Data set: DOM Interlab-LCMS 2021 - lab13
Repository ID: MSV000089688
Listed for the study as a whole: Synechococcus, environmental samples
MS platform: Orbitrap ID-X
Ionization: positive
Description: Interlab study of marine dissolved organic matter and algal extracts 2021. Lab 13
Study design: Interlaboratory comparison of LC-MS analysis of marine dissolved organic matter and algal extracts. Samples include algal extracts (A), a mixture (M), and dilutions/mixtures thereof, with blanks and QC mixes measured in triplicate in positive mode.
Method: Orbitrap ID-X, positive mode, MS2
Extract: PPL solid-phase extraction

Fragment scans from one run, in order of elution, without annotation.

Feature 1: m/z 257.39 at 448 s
179.28 : 1.00
207.31 : 0.46
161.26 : 0.46
225.34 : 0.30
197.31 : 0.26
189.28 : 0.23
119.20 : 0.21
133.23 : 0.16
165.25 : 0.14
147.23 : 0.12
109.17 : 0.10
111.15 : 0.10
105.17 : 0.09
151.26 : 0.08
143.23 : 0.05
107.19 : 0.05
55.07 : 0.04
115.15 : 0.03
123.17 : 0.02

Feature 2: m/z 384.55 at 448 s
384.64 : 1.00
349.51 : 0.56
367.50 : 0.54
335.44 : 0.46
349.47 : 0.44
367.54 : 0.38
289.39 : 0.34
307.42 : 0.31
321.45 : 0.30
331.48 : 0.30
275.36 : 0.29
289.43 : 0.27
352.49 : 0.25
317.42 : 0.25
321.49 : 0.24
384.55 : 0.23

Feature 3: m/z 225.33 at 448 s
179.28 : 1.00
161.26 : 0.62
207.31 : 0.30
119.20 : 0.29
189.28 : 0.28
111.15 : 0.25
133.23 : 0.22
151.26 : 0.22
105.17 : 0.20
147.23 : 0.16
55.07 : 0.16
165.25 : 0.14
91.14 : 0.14
109.17 : 0.12
83.13 : 0.11
225.34 : 0.10
143.23 : 0.10
85.11 : 0.03

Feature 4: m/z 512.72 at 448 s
477.65 : 1.00
495.68 : 0.63
477.68 : 0.62
463.62 : 0.58
417.57 : 0.56
445.59 : 0.53
459.62 : 0.49
478.65 : 0.49
459.66 : 0.40
431.60 : 0.38
427.56 : 0.37
496.68 : 0.32
385.51 : 0.31
403.54 : 0.30
478.69 : 0.30
399.54 : 0.30
477.61 : 0.29
173.54 : 0.28
495.64 : 0.26
495.71 : 0.26
427.60 : 0.26
449.59 : 0.26

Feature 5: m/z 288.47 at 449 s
114.20 : 1.00
221.34 : 0.52
256.41 : 0.43
224.35 : 0.36
95.14 : 0.33
96.18 : 0.25
228.39 : 0.24
253.39 : 0.23
206.32 : 0.22
129.22 : 0.18
163.24 : 0.15
288.47 : 0.15
288.48 : 0.14
69.14 : 0.14
146.26 : 0.12
235.37 : 0.12

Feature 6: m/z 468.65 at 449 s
221.17 : 1.00
81.11 : 0.76
141.19 : 0.66
451.46 : 0.39
433.61 : 0.28
451.61 : 0.21
433.58 : 0.21
183.25 : 0.18
451.64 : 0.17
415.59 : 0.16
139.17 : 0.16
153.21 : 0.16
419.55 : 0.15
401.52 : 0.15
219.17 : 0.14
373.50 : 0.13
401.56 : 0.13
140.18 : 0.12
403.41 : 0.12
468.65 : 0.12
405.56 : 0.11
391.53 : 0.11

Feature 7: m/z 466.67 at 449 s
219.17 : 1.00
81.11 : 0.72
141.19 : 0.65
449.46 : 0.39
431.60 : 0.31
449.63 : 0.30
139.17 : 0.22
140.18 : 0.18
466.67 : 0.18
399.54 : 0.17
401.41 : 0.16
183.25 : 0.16
153.21 : 0.15
417.57 : 0.15
431.63 : 0.14
371.52 : 0.13
403.58 : 0.13
413.57 : 0.12
449.66 : 0.11
385.55 : 0.11
449.59 : 0.10
353.49 : 0.10

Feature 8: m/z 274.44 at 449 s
226.34 : 1.00
180.29 : 0.79
208.31 : 0.57
202.29 : 0.48
258.37 : 0.40
190.28 : 0.29
230.35 : 0.29
162.26 : 0.28
179.28 : 0.25
225.34 : 0.16
188.29 : 0.14
123.20 : 0.10
215.32 : 0.10
119.20 : 0.09
161.26 : 0.09
216.32 : 0.09

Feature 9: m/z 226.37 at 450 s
194.31 : 1.00
166.29 : 0.68
226.37 : 0.40
180.29 : 0.39
138.23 : 0.37
85.04 : 0.26
124.20 : 0.24
148.26 : 0.23
208.34 : 0.20
162.26 : 0.18
208.31 : 0.15
118.10 : 0.13
144.14 : 0.13
152.26 : 0.12
190.28 : 0.12
162.17 : 0.12
138.26 : 0.11
176.28 : 0.10
226.38 : 0.10
149.24 : 0.09
103.07 : 0.05
55.07 : 0.04

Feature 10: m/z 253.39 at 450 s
113.17 : 1.00
95.14 : 0.77
198.24 : 0.64
235.37 : 0.44
163.24 : 0.34
121.18 : 0.34
221.34 : 0.33
123.20 : 0.30
189.31 : 0.25
175.29 : 0.20
240.29 : 0.20
161.26 : 0.20
193.28 : 0.19
253.39 : 0.18
125.18 : 0.17
135.21 : 0.16
193.31 : 0.16
217.34 : 0.15
162.18 : 0.14
212.27 : 0.10
180.21 : 0.07

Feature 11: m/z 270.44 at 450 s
113.17 : 1.00
253.39 : 0.88
235.37 : 0.81
95.14 : 0.39
123.20 : 0.35
221.34 : 0.31
193.28 : 0.31
239.33 : 0.25
125.18 : 0.21
163.24 : 0.21
179.25 : 0.21
221.30 : 0.21
111.15 : 0.21
151.22 : 0.21
210.32 : 0.18
135.21 : 0.18
69.10 : 0.07

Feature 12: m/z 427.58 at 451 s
393.54 : 1.00
411.57 : 0.75
361.49 : 0.53
365.52 : 0.50
333.46 : 0.50
379.51 : 0.48
347.49 : 0.40
351.49 : 0.34
375.52 : 0.33
273.38 : 0.30
315.44 : 0.29
393.58 : 0.26
287.41 : 0.25
349.47 : 0.24
377.50 : 0.23
343.46 : 0.23

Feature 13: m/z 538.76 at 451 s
538.91 : 1.00
503.69 : 0.29
521.72 : 0.16
503.65 : 0.15
443.61 : 0.14
485.66 : 0.13
471.63 : 0.13
489.66 : 0.13
503.73 : 0.13
538.84 : 0.11
538.73 : 0.11
522.72 : 0.11
461.64 : 0.10
425.58 : 0.10
489.62 : 0.10
457.64 : 0.09
521.68 : 0.09
504.69 : 0.09
538.76 : 0.09
475.67 : 0.09
471.60 : 0.09
443.57 : 0.09

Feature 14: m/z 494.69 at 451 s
459.62 : 1.00
459.66 : 0.99
477.65 : 0.94
494.73 : 0.73
494.69 : 0.69
477.69 : 0.58
445.59 : 0.55
441.63 : 0.52
399.54 : 0.51
417.57 : 0.49
427.56 : 0.38
494.77 : 0.38
441.59 : 0.37
381.51 : 0.36
463.62 : 0.36
431.60 : 0.36
494.66 : 0.35
478.65 : 0.35
339.46 : 0.32
381.55 : 0.31
385.51 : 0.31
427.60 : 0.31

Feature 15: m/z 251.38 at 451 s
251.38 : 1.00
191.30 : 0.75
219.32 : 0.56
59.11 : 0.39
209.32 : 0.38
177.27 : 0.37
149.24 : 0.36
135.18 : 0.29
167.27 : 0.29
173.27 : 0.28
81.15 : 0.25
131.22 : 0.24
233.35 : 0.23
163.27 : 0.21
147.23 : 0.21
167.24 : 0.21
95.14 : 0.21
177.23 : 0.07
55.07 : 0.07
201.22 : 0.07

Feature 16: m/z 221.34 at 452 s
163.24 : 1.00
221.34 : 0.82
137.23 : 0.50
161.26 : 0.49
135.21 : 0.30
203.31 : 0.30
175.29 : 0.25
133.23 : 0.24
179.28 : 0.23
99.14 : 0.22
121.18 : 0.22
193.31 : 0.18
105.17 : 0.17
93.16 : 0.16
161.22 : 0.15
85.11 : 0.15
91.14 : 0.15
189.24 : 0.05
146.85 : 0.05
55.07 : 0.05
69.10 : 0.05

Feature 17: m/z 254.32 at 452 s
198.24 : 1.00
254.32 : 0.36
240.29 : 0.29
162.18 : 0.20
212.27 : 0.16
198.28 : 0.13
180.21 : 0.13
254.44 : 0.13
254.39 : 0.09
135.21 : 0.05
150.20 : 0.04
107.19 : 0.04
113.17 : 0.04
195.29 : 0.03
163.24 : 0.03
173.55 : 0.03
95.14 : 0.03
236.37 : 0.02
85.04 : 0.02
114.18 : 0.02
213.32 : 0.02
194.31 : 0.02

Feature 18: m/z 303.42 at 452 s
303.51 : 1.00
271.38 : 0.31
303.46 : 0.28
303.42 : 0.27
251.38 : 0.20
243.34 : 0.16
193.28 : 0.15
215.32 : 0.14
257.41 : 0.14
173.27 : 0.13
165.25 : 0.11
243.38 : 0.11
268.39 : 0.11
237.35 : 0.11
285.43 : 0.11
141.19 : 0.10
244.30 : 0.07

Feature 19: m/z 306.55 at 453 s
306.55 : 1.00
95.18 : 0.13
289.43 : 0.12
121.22 : 0.09
246.36 : 0.09
109.21 : 0.09
306.51 : 0.09
274.38 : 0.09
229.35 : 0.09
107.19 : 0.09
201.29 : 0.09
247.38 : 0.08
163.31 : 0.08
247.34 : 0.08
187.26 : 0.08
187.30 : 0.08

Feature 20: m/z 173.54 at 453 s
95.18 : 1.00
67.12 : 0.12
173.55 : 0.09
96.18 : 0.07
173.30 : 0.07
173.54 : 0.06
173.27 : 0.04
145.24 : 0.04
55.11 : 0.03
71.12 : 0.03
85.15 : 0.02
123.20 : 0.02
141.23 : 0.02
81.15 : 0.02

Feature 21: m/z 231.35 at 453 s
167.24 : 1.00
139.21 : 0.72
97.16 : 0.20
125.18 : 0.15
231.33 : 0.12
121.18 : 0.09
157.26 : 0.08
149.21 : 0.08
171.29 : 0.07
171.25 : 0.07
185.26 : 0.07
111.19 : 0.06
231.37 : 0.06
106.07 : 0.06
79.13 : 0.06
143.23 : 0.06
199.29 : 0.05
146.85 : 0.03
231.29 : 0.03
146.84 : 0.03
150.10 : 0.03
55.07 : 0.02

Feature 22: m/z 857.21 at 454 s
173.54 : 1.00
173.55 : 0.24
419.58 : 0.12
245.66 : 0.12
477.93 : 0.12
524.39 : 0.11
435.60 : 0.11
449.62 : 0.11
696.99 : 0.11
168.02 : 0.10
540.82 : 0.10
431.60 : 0.10
388.52 : 0.10
169.69 : 0.10
419.55 : 0.10
267.35 : 0.09
166.00 : 0.09
182.47 : 0.09
122.66 : 0.09
147.37 : 0.09
143.91 : 0.09
215.75 : 0.09

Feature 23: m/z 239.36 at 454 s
85.11 : 1.00
125.22 : 0.83
137.23 : 0.60
179.28 : 0.52
221.34 : 0.51
239.36 : 0.45
107.19 : 0.37
97.16 : 0.33
95.18 : 0.33
161.26 : 0.30
139.21 : 0.29
163.24 : 0.27
197.31 : 0.22
203.31 : 0.22
121.18 : 0.20
83.13 : 0.18
153.24 : 0.17
123.17 : 0.05
69.10 : 0.02

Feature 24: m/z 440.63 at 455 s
423.58 : 1.00
405.56 : 0.97
391.53 : 0.65
405.59 : 0.57
345.48 : 0.56
440.63 : 0.49
373.50 : 0.47
377.53 : 0.45
359.50 : 0.45
363.50 : 0.41
423.62 : 0.37
327.45 : 0.31
387.53 : 0.31
313.42 : 0.30
331.45 : 0.29
387.56 : 0.29
440.66 : 0.16

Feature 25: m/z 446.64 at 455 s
411.57 : 1.00
379.51 : 0.91
397.54 : 0.71
446.73 : 0.61
351.49 : 0.61
446.70 : 0.39
361.49 : 0.39
365.48 : 0.38
333.46 : 0.37
273.38 : 0.36
291.41 : 0.36
365.52 : 0.36
319.43 : 0.35
337.46 : 0.34
393.54 : 0.32
301.41 : 0.31
347.46 : 0.30
446.63 : 0.28
446.66 : 0.19

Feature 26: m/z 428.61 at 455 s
393.54 : 1.00
411.57 : 0.78
379.51 : 0.75
361.49 : 0.58
333.46 : 0.54
365.52 : 0.43
351.49 : 0.43
393.58 : 0.37
347.49 : 0.36
315.43 : 0.36
375.52 : 0.33
428.62 : 0.30
301.41 : 0.29
319.43 : 0.29
273.38 : 0.27
291.41 : 0.26

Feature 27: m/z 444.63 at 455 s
409.56 : 1.00
395.53 : 0.73
377.50 : 0.69
349.47 : 0.62
409.59 : 0.61
427.58 : 0.57
377.53 : 0.41
331.45 : 0.41
367.50 : 0.38
381.53 : 0.36
391.53 : 0.35
335.44 : 0.34
391.56 : 0.34
363.50 : 0.32
444.72 : 0.30
289.39 : 0.30
317.42 : 0.29
444.75 : 0.25
444.68 : 0.15

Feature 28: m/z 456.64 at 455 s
421.57 : 1.00
421.60 : 0.80
439.60 : 0.74
407.54 : 0.68
361.49 : 0.62
389.51 : 0.55
439.63 : 0.49
389.55 : 0.45
403.57 : 0.45
393.54 : 0.44
456.64 : 0.39
379.51 : 0.39
407.57 : 0.38
361.52 : 0.37
343.49 : 0.36
375.52 : 0.35
456.68 : 0.18

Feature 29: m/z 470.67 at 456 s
435.60 : 1.00
453.62 : 0.73
421.57 : 0.67
435.63 : 0.62
403.54 : 0.52
375.52 : 0.50
417.60 : 0.44
470.80 : 0.43
407.57 : 0.38
417.57 : 0.37
453.66 : 0.36
393.54 : 0.35
389.55 : 0.30
357.49 : 0.30
81.11 : 0.29
141.19 : 0.28
403.57 : 0.27
343.46 : 0.27
361.49 : 0.25
470.67 : 0.25
223.17 : 0.21
453.46 : 0.14

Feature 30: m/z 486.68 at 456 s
451.61 : 1.00
451.64 : 0.96
437.58 : 0.67
391.53 : 0.66
419.59 : 0.62
419.55 : 0.60
433.62 : 0.53
469.67 : 0.48
469.64 : 0.47
405.56 : 0.44
373.53 : 0.43
433.58 : 0.38
437.61 : 0.38
373.50 : 0.38
401.56 : 0.37
359.47 : 0.35
405.59 : 0.35
486.77 : 0.30
486.72 : 0.21

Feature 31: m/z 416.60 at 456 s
416.68 : 1.00
381.53 : 0.95
349.47 : 0.73
367.50 : 0.72
399.56 : 0.68
321.45 : 0.61
102.16 : 0.53
339.48 : 0.43
353.51 : 0.42
303.42 : 0.40
289.39 : 0.40
261.37 : 0.36
307.42 : 0.36
363.50 : 0.35
243.34 : 0.34
331.45 : 0.33
335.44 : 0.30

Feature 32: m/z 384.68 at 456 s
117.21 : 1.00
367.63 : 0.70
175.31 : 0.51
367.54 : 0.29
349.51 : 0.28
367.50 : 0.22
335.44 : 0.22
349.47 : 0.20
289.39 : 0.19
307.42 : 0.18
233.41 : 0.17
331.48 : 0.16
289.43 : 0.16
321.45 : 0.14
335.48 : 0.14
261.37 : 0.13

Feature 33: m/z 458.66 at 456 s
423.58 : 1.00
409.55 : 0.72
441.61 : 0.62
363.50 : 0.59
391.53 : 0.58
345.48 : 0.44
405.56 : 0.44
303.42 : 0.37
423.62 : 0.36
377.53 : 0.35
331.45 : 0.33
349.47 : 0.33
373.50 : 0.33
395.56 : 0.32
405.59 : 0.29
458.74 : 0.28
381.53 : 0.26
458.71 : 0.16
458.65 : 0.16

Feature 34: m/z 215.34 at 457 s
129.22 : 1.00
155.26 : 0.58
97.16 : 0.54
69.14 : 0.47
101.20 : 0.38
137.23 : 0.22
95.18 : 0.22
119.20 : 0.20
113.21 : 0.19
197.31 : 0.16
165.25 : 0.13
71.12 : 0.11
109.17 : 0.07
123.20 : 0.07
109.21 : 0.07
147.23 : 0.06

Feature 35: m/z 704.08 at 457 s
704.08 : 1.00
615.98 : 0.20
190.31 : 0.13
220.35 : 0.09
616.98 : 0.08
173.54 : 0.07
248.37 : 0.06
173.55 : 0.04
704.02 : 0.03
95.14 : 0.02
121.22 : 0.02
668.94 : 0.02
111.15 : 0.01
651.87 : 0.01
179.25 : 0.01
170.29 : 0.01
155.19 : 0.01
597.43 : 0.01
191.32 : 0.01
101.14 : 0.01
686.97 : 0.01
357.46 : 0.01

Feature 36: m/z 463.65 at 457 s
463.66 : 1.00
463.62 : 0.90
447.61 : 0.51
446.63 : 0.45
463.70 : 0.42
447.65 : 0.41
463.74 : 0.39
429.62 : 0.38
432.60 : 0.34
445.63 : 0.33
431.60 : 0.26
429.58 : 0.25
411.59 : 0.24
428.59 : 0.22
401.56 : 0.21
385.55 : 0.21
401.59 : 0.20
414.56 : 0.20
417.60 : 0.18
463.78 : 0.17
446.66 : 0.16

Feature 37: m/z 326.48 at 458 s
217.30 : 1.00
295.41 : 0.87
235.33 : 0.79
189.28 : 0.74
249.36 : 0.70
267.39 : 0.65
245.32 : 0.57
207.31 : 0.45
199.27 : 0.43
161.26 : 0.40
277.38 : 0.40
175.25 : 0.37
231.33 : 0.34
221.34 : 0.31
147.23 : 0.30
309.44 : 0.30
69.10 : 0.21

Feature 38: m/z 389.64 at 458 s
389.64 : 1.00
389.55 : 0.11
341.46 : 0.11
355.49 : 0.11
295.41 : 0.09
323.43 : 0.09
245.34 : 0.08
263.35 : 0.08
313.44 : 0.07
167.24 : 0.07
327.47 : 0.06
373.52 : 0.06
281.38 : 0.06
235.33 : 0.06
101.16 : 0.05
217.30 : 0.05
389.70 : 0.04

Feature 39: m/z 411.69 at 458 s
411.69 : 1.00
393.66 : 0.33
394.67 : 0.06
375.64 : 0.05
395.56 : 0.03
377.53 : 0.03
201.31 : 0.02
244.45 : 0.02
258.44 : 0.02
98.19 : 0.02
317.45 : 0.02
262.48 : 0.02
363.50 : 0.01
279.52 : 0.01
345.48 : 0.01
359.50 : 0.01
331.48 : 0.01
349.51 : 0.01
395.53 : 0.01
115.15 : 0.01
411.76 : 0.01

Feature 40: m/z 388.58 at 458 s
388.63 : 1.00
353.51 : 0.60
321.45 : 0.59
339.44 : 0.49
303.42 : 0.45
293.43 : 0.42
311.42 : 0.41
275.40 : 0.40
261.37 : 0.39
335.48 : 0.39
371.50 : 0.39
167.24 : 0.36
339.48 : 0.34
191.26 : 0.34
388.67 : 0.34
353.47 : 0.33
233.35 : 0.31

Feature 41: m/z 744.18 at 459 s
744.19 : 1.00
173.55 : 0.26
173.54 : 0.21
135.22 : 0.18
726.16 : 0.14
124.24 : 0.12
258.44 : 0.09
150.28 : 0.08
727.17 : 0.07
276.47 : 0.07
744.26 : 0.06
712.96 : 0.06
207.31 : 0.05
694.10 : 0.05
244.69 : 0.05
161.22 : 0.05
603.62 : 0.04
691.95 : 0.04
95.14 : 0.04
708.14 : 0.04
677.88 : 0.04
384.36 : 0.04

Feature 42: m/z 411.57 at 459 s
411.69 : 1.00
393.66 : 0.29
375.64 : 0.04
377.53 : 0.04
395.56 : 0.03
201.31 : 0.03
394.67 : 0.02
345.48 : 0.02
244.45 : 0.02
363.50 : 0.02
317.45 : 0.02
349.51 : 0.02
98.19 : 0.02
262.48 : 0.02
258.44 : 0.02
395.53 : 0.01
359.50 : 0.01
379.52 : 0.01
411.57 : 0.01
115.15 : 0.01

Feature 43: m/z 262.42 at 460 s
167.27 : 1.00
262.44 : 0.75
195.30 : 0.49
149.24 : 0.33
213.32 : 0.26
181.30 : 0.20
177.27 : 0.19
262.40 : 0.16
216.32 : 0.16
107.19 : 0.15
231.35 : 0.14
131.22 : 0.14
121.22 : 0.14
262.37 : 0.13
203.31 : 0.13
262.48 : 0.12
249.24 : 0.05
135.18 : 0.04

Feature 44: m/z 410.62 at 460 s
393.66 : 1.00
393.54 : 0.52
375.52 : 0.33
410.59 : 0.27
393.58 : 0.22
375.55 : 0.21
333.46 : 0.21
361.49 : 0.21
315.43 : 0.21
347.49 : 0.18
287.41 : 0.16
329.46 : 0.16
343.46 : 0.14
379.51 : 0.13
375.64 : 0.12
255.35 : 0.12
297.41 : 0.12

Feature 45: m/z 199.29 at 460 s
139.21 : 1.00
167.24 : 0.39
111.19 : 0.26
93.16 : 0.24
57.09 : 0.19
55.07 : 0.16
163.27 : 0.14
83.17 : 0.09
121.18 : 0.09
181.30 : 0.08
111.15 : 0.07
79.13 : 0.06
121.22 : 0.05
55.11 : 0.05
107.19 : 0.04
135.25 : 0.04
145.25 : 0.04
115.15 : 0.03

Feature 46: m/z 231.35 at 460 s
139.21 : 1.00
167.24 : 0.55
93.16 : 0.30
111.19 : 0.22
121.18 : 0.12
55.07 : 0.06
83.17 : 0.05
199.29 : 0.05
171.27 : 0.04
153.24 : 0.04
95.18 : 0.02
185.26 : 0.02
79.13 : 0.02

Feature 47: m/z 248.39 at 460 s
139.21 : 1.00
167.24 : 0.84
199.29 : 0.30
93.16 : 0.19
111.19 : 0.15
121.18 : 0.10
171.27 : 0.08
153.24 : 0.05
185.26 : 0.04
55.07 : 0.03
248.41 : 0.03
83.17 : 0.03
115.15 : 0.02
207.31 : 0.02
248.37 : 0.02
85.04 : 0.02
248.34 : 0.02

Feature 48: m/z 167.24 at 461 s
139.21 : 1.00
55.07 : 0.64
111.19 : 0.44
167.24 : 0.24
93.16 : 0.22
83.17 : 0.20
85.04 : 0.17
111.15 : 0.16
55.11 : 0.15
167.27 : 0.13
107.19 : 0.09
121.18 : 0.08
79.13 : 0.08
95.14 : 0.08
129.18 : 0.07
83.13 : 0.07
125.22 : 0.05
97.16 : 0.05
103.07 : 0.04
126.11 : 0.03

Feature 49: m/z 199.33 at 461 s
139.21 : 1.00
167.24 : 0.36
93.16 : 0.27
111.19 : 0.25
57.09 : 0.19
55.07 : 0.17
163.27 : 0.13
121.18 : 0.09
83.17 : 0.09
181.30 : 0.08
111.15 : 0.07
79.13 : 0.06
121.22 : 0.05
55.11 : 0.05
135.25 : 0.04
95.18 : 0.04
149.21 : 0.04
115.15 : 0.03

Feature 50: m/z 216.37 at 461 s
181.30 : 1.00
163.27 : 0.69
57.09 : 0.51
199.33 : 0.28
121.22 : 0.19
135.25 : 0.17
145.25 : 0.13
107.19 : 0.13
79.13 : 0.10
125.22 : 0.08
109.17 : 0.07
105.17 : 0.07
93.16 : 0.06
139.21 : 0.05
216.39 : 0.05
119.20 : 0.04
146.85 : 0.02

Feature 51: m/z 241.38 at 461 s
205.33 : 1.00
223.35 : 0.68
127.20 : 0.62
177.30 : 0.44
123.20 : 0.35
91.14 : 0.34
187.30 : 0.26
135.21 : 0.24
159.27 : 0.23
195.33 : 0.22
163.24 : 0.21
81.15 : 0.19
71.12 : 0.18
145.25 : 0.18
241.38 : 0.16
107.19 : 0.16
85.11 : 0.09
123.17 : 0.07
177.23 : 0.04
55.07 : 0.04

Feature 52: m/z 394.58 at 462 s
377.53 : 1.00
359.50 : 0.56
394.58 : 0.51
394.54 : 0.49
317.45 : 0.48
345.48 : 0.41
299.42 : 0.40
331.48 : 0.39
257.37 : 0.33
377.57 : 0.32
271.40 : 0.27
394.61 : 0.27
285.39 : 0.26
359.54 : 0.25
313.45 : 0.25
362.52 : 0.23
394.65 : 0.23

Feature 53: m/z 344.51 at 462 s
176.30 : 1.00
279.40 : 0.91
311.46 : 0.70
269.40 : 0.65
255.38 : 0.62
233.35 : 0.58
297.39 : 0.51
173.54 : 0.50
287.41 : 0.49
219.32 : 0.49
297.43 : 0.49
273.42 : 0.44
201.29 : 0.43
140.25 : 0.43
293.43 : 0.41
269.37 : 0.41

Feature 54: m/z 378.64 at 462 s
378.64 : 1.00
361.52 : 0.62
378.57 : 0.43
378.53 : 0.36
343.49 : 0.31
301.44 : 0.29
315.47 : 0.26
329.46 : 0.20
361.49 : 0.19
241.36 : 0.19
287.41 : 0.19
273.42 : 0.19
255.39 : 0.19
319.43 : 0.19
333.50 : 0.17
319.47 : 0.15

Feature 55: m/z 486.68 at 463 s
453.63 : 1.00
421.57 : 0.85
393.54 : 0.71
439.60 : 0.67
435.63 : 0.55
375.52 : 0.53
361.49 : 0.49
403.54 : 0.48
435.60 : 0.47
379.51 : 0.45
421.60 : 0.43
453.66 : 0.43
389.51 : 0.43
471.65 : 0.42
454.63 : 0.41
425.60 : 0.37
333.46 : 0.36
407.57 : 0.34

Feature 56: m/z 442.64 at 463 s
407.57 : 1.00
375.52 : 0.68
393.54 : 0.60
425.60 : 0.60
347.49 : 0.54
329.46 : 0.43
389.55 : 0.40
393.51 : 0.38
407.54 : 0.35
365.52 : 0.34
379.55 : 0.33
361.52 : 0.32
425.57 : 0.31
315.44 : 0.30
287.41 : 0.29
410.63 : 0.29
442.70 : 0.19
442.73 : 0.14

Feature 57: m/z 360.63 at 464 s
172.30 : 1.00
360.63 : 0.65
140.25 : 0.48
95.18 : 0.45
190.33 : 0.34
155.26 : 0.29
123.20 : 0.23
158.27 : 0.21
342.60 : 0.19
98.19 : 0.14
112.22 : 0.10
324.57 : 0.09
81.15 : 0.09
173.31 : 0.08
98.16 : 0.07
102.16 : 0.04

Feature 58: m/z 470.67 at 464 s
435.60 : 1.00
421.57 : 0.83
435.63 : 0.73
453.62 : 0.71
403.54 : 0.58
375.52 : 0.55
389.55 : 0.42
417.60 : 0.41
407.57 : 0.40
417.57 : 0.39
453.66 : 0.37
393.54 : 0.36
361.49 : 0.35
403.57 : 0.33
357.49 : 0.32
470.67 : 0.30
329.46 : 0.29
343.46 : 0.29

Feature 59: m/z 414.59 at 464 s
414.68 : 1.00
397.54 : 0.93
379.52 : 0.91
379.55 : 0.89
365.49 : 0.83
319.43 : 0.63
337.46 : 0.58
347.46 : 0.55
397.58 : 0.55
347.49 : 0.53
351.49 : 0.51
319.47 : 0.49
365.52 : 0.47
361.52 : 0.45
305.40 : 0.44
204.38 : 0.43
301.44 : 0.42
414.71 : 0.16

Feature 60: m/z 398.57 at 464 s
381.53 : 1.00
363.50 : 0.89
349.47 : 0.74
303.42 : 0.58
131.20 : 0.57
321.45 : 0.48
335.48 : 0.47
363.54 : 0.46
317.45 : 0.41
398.58 : 0.41
331.45 : 0.38
275.40 : 0.38
381.57 : 0.34
289.39 : 0.32
261.37 : 0.32
345.48 : 0.29
398.66 : 0.23

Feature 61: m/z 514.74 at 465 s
514.86 : 1.00
479.67 : 0.80
355.61 : 0.65
447.61 : 0.62
465.64 : 0.55
461.64 : 0.49
480.67 : 0.48
401.56 : 0.44
465.60 : 0.44
173.54 : 0.43
242.41 : 0.41
114.20 : 0.41
497.69 : 0.41
479.63 : 0.40
479.70 : 0.39
419.59 : 0.37
419.55 : 0.34
429.58 : 0.33
461.67 : 0.33
447.57 : 0.31
497.66 : 0.30
369.50 : 0.29

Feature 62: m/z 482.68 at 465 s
482.73 : 1.00
447.61 : 0.72
465.64 : 0.68
447.64 : 0.66
433.58 : 0.47
465.67 : 0.42
415.55 : 0.36
405.56 : 0.34
387.53 : 0.34
401.56 : 0.33
419.59 : 0.32
482.68 : 0.30
415.59 : 0.28
387.56 : 0.28
433.61 : 0.27
401.59 : 0.26
466.64 : 0.26
429.62 : 0.24
369.50 : 0.24
466.68 : 0.12
447.68 : 0.11

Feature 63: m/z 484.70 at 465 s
449.63 : 1.00
467.65 : 0.70
435.60 : 0.63
417.57 : 0.61
389.55 : 0.45
449.59 : 0.45
449.66 : 0.44
403.57 : 0.44
431.60 : 0.44
371.52 : 0.42
431.63 : 0.39
407.57 : 0.38
450.63 : 0.36
467.62 : 0.35
435.56 : 0.34
389.51 : 0.33
421.60 : 0.33
399.54 : 0.32
467.69 : 0.22
484.70 : 0.21
468.66 : 0.19
484.66 : 0.16
